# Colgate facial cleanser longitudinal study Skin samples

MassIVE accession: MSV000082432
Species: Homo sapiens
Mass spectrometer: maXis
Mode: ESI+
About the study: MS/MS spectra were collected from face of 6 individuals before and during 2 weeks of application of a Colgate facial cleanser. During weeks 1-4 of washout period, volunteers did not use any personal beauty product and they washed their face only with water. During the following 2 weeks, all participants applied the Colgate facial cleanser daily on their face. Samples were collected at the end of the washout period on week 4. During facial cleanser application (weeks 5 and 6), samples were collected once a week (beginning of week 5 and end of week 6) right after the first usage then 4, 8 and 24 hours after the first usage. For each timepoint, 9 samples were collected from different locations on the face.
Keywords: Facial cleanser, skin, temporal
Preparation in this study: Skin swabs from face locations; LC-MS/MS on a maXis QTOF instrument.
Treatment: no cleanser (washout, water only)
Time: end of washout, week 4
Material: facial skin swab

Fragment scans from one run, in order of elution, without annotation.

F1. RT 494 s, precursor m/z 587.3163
133.084=25
181.117=30
209.150=23
330.255=19
467.388=53
507.371=35
507.428=55
585.390=27
585.433=23
587.314=999

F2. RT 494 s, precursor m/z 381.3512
145.105=999
160.106=436
175.076=363
179.107=473
181.076=405
213.152=410
263.116=394
309.134=431
317.267=358
379.294=962

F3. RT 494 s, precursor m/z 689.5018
161.100=460
163.119=394
175.144=629
189.120=403
219.209=413
333.164=474
389.246=516
485.367=460
583.497=418
687.429=999

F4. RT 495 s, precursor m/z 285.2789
85.098=49
95.087=53
97.102=54
107.082=47
179.143=56
233.892=56
247.244=63
261.226=56
283.272=51
285.281=999

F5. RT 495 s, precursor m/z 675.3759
115.079=23
175.132=25
239.085=27
403.239=23
555.365=56
555.428=126
556.397=39
595.394=27
673.466=69
675.368=999

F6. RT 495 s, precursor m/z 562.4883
123.025=293
166.111=495
239.131=376
246.229=389
295.232=283
485.392=465
514.448=372
526.467=274
544.473=999
545.502=372

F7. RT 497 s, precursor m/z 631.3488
223.058=46
281.246=64
299.064=52
355.066=88
371.098=196
507.363=49
511.387=62
551.455=73
629.423=65
631.341=999

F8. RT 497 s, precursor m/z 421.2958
115.075=66
125.094=55
149.058=584
149.175=62
150.060=122
255.235=999
256.232=51
275.131=41
419.243=46
419.317=79

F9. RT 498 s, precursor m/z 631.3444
83.053=60
261.119=59
265.154=58
265.175=57
327.208=80
551.457=134
570.357=59
629.412=100
629.478=127
631.345=999

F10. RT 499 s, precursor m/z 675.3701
203.130=17
218.118=15
239.090=15
555.429=93
556.433=23
595.457=33
596.476=14
672.484=18
673.468=43
675.376=999

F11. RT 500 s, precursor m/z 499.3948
86.106=166
109.065=189
161.099=157
209.116=173
217.136=247
252.199=180
296.297=168
496.321=168
497.351=249
499.395=999

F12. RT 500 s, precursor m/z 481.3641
103.076=588
129.051=451
147.099=490
149.060=999
209.157=437
239.168=437
255.239=698
357.173=457
421.326=444
479.346=607

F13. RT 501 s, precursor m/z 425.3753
111.115=374
135.115=573
161.135=341
181.086=615
205.194=999
231.209=393
235.134=341
363.162=402
408.363=327
423.363=478

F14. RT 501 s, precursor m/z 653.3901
261.181=55
283.241=56
337.096=77
355.278=51
525.273=52
573.432=999
574.435=269
575.430=91
651.437=61
651.475=120

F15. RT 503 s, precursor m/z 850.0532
245.941=99
675.990=187
731.530=214
749.537=313
750.547=368
751.543=108
752.552=100
807.994=999
808.997=238
850.048=815

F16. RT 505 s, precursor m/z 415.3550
135.081=411
139.007=325
149.137=533
157.085=300
253.104=325
255.209=337
283.116=288
301.057=306
395.372=306
413.265=999

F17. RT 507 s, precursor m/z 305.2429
133.107=168
171.013=194
175.149=91
224.160=179
246.107=137
246.139=119
260.200=106
263.169=158
303.176=168
305.238=999

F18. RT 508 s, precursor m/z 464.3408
97.071=421
123.042=541
149.058=999
150.067=684
195.093=436
219.145=406
225.042=443
299.044=548
423.370=406
447.302=398

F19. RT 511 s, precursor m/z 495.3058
90.091=926
131.071=724
193.042=751
195.094=724
196.119=825
223.129=715
239.168=999
244.234=688
257.254=688
493.348=751

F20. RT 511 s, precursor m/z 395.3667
159.110=270
187.150=258
206.084=261
235.107=330
237.187=232
335.196=251
375.250=311
393.166=245
393.290=468
395.363=999

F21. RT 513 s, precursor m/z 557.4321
99.057=843
118.127=999
169.119=963
203.125=771
259.205=795
302.268=879
537.402=927
539.473=855
554.398=879
555.416=855

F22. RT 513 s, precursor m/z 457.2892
179.100=81
197.071=65
223.115=56
225.192=59
237.094=61
251.188=53
287.185=56
316.205=60
438.402=60
457.284=999

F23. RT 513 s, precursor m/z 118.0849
98.951=153
100.038=90
118.088=999

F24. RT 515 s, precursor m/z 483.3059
133.100=40
181.082=38
207.099=43
210.095=38
211.174=79
229.142=111
281.245=55
325.224=46
481.266=43
483.307=999

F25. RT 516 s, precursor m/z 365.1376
159.114=708
185.135=602
208.050=650
211.088=524
237.109=999
243.096=699
256.096=553
345.200=485
363.177=921
363.243=825

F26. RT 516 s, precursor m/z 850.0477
227.926=117
245.940=93
337.095=86
534.382=85
675.985=245
676.999=85
808.019=999
809.018=225
847.620=89
850.054=487

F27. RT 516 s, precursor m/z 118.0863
101.129=51
118.088=999

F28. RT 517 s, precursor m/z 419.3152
86.097=167
107.089=203
123.116=144
221.168=241
264.190=126
295.151=205
325.166=149
363.162=113
377.284=159
419.311=999

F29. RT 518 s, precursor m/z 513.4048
176.961=624
191.119=737
207.109=936
227.226=724
228.184=787
264.274=699
284.252=649
325.127=724
497.444=662
511.358=999

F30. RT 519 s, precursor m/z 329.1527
98.978=945
124.028=999
137.060=824
183.052=580
196.144=729
198.064=688
206.185=729
271.095=688
327.156=918
327.168=959
